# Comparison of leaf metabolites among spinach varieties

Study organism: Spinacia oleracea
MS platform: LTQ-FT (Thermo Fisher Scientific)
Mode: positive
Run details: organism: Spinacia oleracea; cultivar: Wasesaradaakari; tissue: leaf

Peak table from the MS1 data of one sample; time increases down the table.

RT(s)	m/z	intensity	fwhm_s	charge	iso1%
1026	633.515	1.5e5	8	-	-
1026	633.715	1.2e5	8	-	-
1026	633.916	7.6e4	8	-	-
1026	633.314	6.7e4	8	-	-
1026	791.642	4.7e4	8	-	-
1043	657.166	1.3e5	8	1	31
1045	791.293	4.9e4	6	2	50
1047	376.038	2.3e5	67	1	16
1047	380.032	5.5e4	57	-	-
1054	833.234	9.5e4	9	-	-
1054	645.249	5.3e4	11	1	22
1062	376.038	2.3e5	15	-	-
1069	376.038	2.1e5	13	1	16
1081	340.829	8.0e5	7	3	45
1081	510.739	2.3e5	7	2	55
1081	378.035	1.6e5	9	1	16
1081	331.819	1.4e5	7	-	-
1081	497.226	5.4e4	7	-	-
1083	376.038	2.2e5	17	-	-
1086	344.134	5.4e4	10	-	-
1090	1048.387	1.4e6	8	3	174
1090	1157.088	1.2e5	8	3	173
1090	1048.607	7.8e4	7	-	-
1090	637.424	5.5e4	14	-	-
1091	786.792	1.1e5	9	2	51
1091	787.042	8.8e4	9	-	-
1091	406.164	5.3e4	34	-	-
1091	796.279	5.1e4	10	2	99
1096	648.252	4.9e4	8	-	-
1100	376.038	2.2e5	8	-	-
1100	378.035	1.7e5	48	-	-
1104	1029.377	1.0e5	9	3	156
1119	565.249	9.1e4	11	1	29
1119	582.276	4.8e4	11	-	-
1122	1043.056	8.2e5	9	3	159
1122	376.038	2.2e5	29	-	-
1122	1127.311	1.3e5	11	1	54
1122	1042.995	1.1e5	9	3	151
1122	1162.095	9.6e4	7	-	-
1122	1162.427	8.4e4	8	-	-
1122	380.032	5.6e4	26	1	20
1124	1162.762	6.9e4	8	-	-
1124	420.186	4.8e4	8	-	-
1126	374.144	7.2e4	13	-	-
1128	235.180	1.2e5	53	1	22
1141	759.198	1.5e5	10	-	-
1141	235.181	1.1e5	20	-	-
1144	469.191	7.6e4	12	1	31
1144	1002.039	6.3e4	14	-	-
1144	486.218	6.3e4	12	-	-
1146	1019.381	1.0e5	9	-	-
1148	789.207	7.0e6	10	1	29
1148	394.605	2.4e5	8	2	26
1148	378.035	2.1e5	20	-	-
1148	394.596	1.3e5	10	2	27
1148	808.183	1.1e5	10	2	67
1148	394.609	7.0e4	10	2	28
1148	394.613	6.7e4	8	2	29
1148	377.041	4.8e4	40	-	-
1150	789.175	6.1e5	10	1	40
1150	789.227	2.8e5	10	-	-
1150	235.180	1.7e5	44	-	-
1150	789.147	1.1e5	10	-	-
1150	657.167	7.0e4	10	-	-
1150	380.032	5.6e4	51	-	-
1154	982.366	6.2e5	9	3	137
1154	982.978	1.2e5	13	-	-
1154	983.313	8.9e4	7	-	-
1154	982.310	8.7e4	9	-	-
1157	981.700	5.5e4	11	-	-
1159	1000.373	1.3e6	9	3	145
1159	1000.651	2.1e5	9	-	-
1159	1006.716	1.7e5	9	-	-
1159	1119.410	1.6e5	8	3	109
1159	1007.050	1.6e5	6	-	-
1159	760.268	1.4e5	6	-	-
1159	1001.318	1.4e5	6	-	-
1159	1000.735	1.2e5	6	-	-
1159	760.017	1.1e5	9	-	-
1159	995.268	8.2e4	9	-	-
1165	374.144	1.7e5	11	1	20
1165	1141.326	1.5e5	9	1	62
1165	713.229	1.1e5	9	1	39
1165	730.256	8.3e4	9	1	39
1167	387.201	1.1e5	9	-	-
1179	563.233	5.2e5	9	1	25
1179	378.035	2.0e5	62	1	14
1179	580.260	1.7e5	11	1	26
1179	1009.283	5.4e4	9	-	-
1190	906.382	1.3e5	8	2	67
1190	906.633	1.1e5	8	2	66
1190	380.032	6.2e4	15	-	-
1190	906.132	5.7e4	9	-	-
1190	503.248	5.3e4	10	-	-
1197	773.214	3.3e5	7	1	39
1197	696.308	9.1e4	9	-	-
1202	401.603	9.6e4	8	-	-
1202	803.262	7.2e4	13	1	56
1204	803.223	5.1e6	10	1	30
1204	671.182	1.7e5	8	1	24
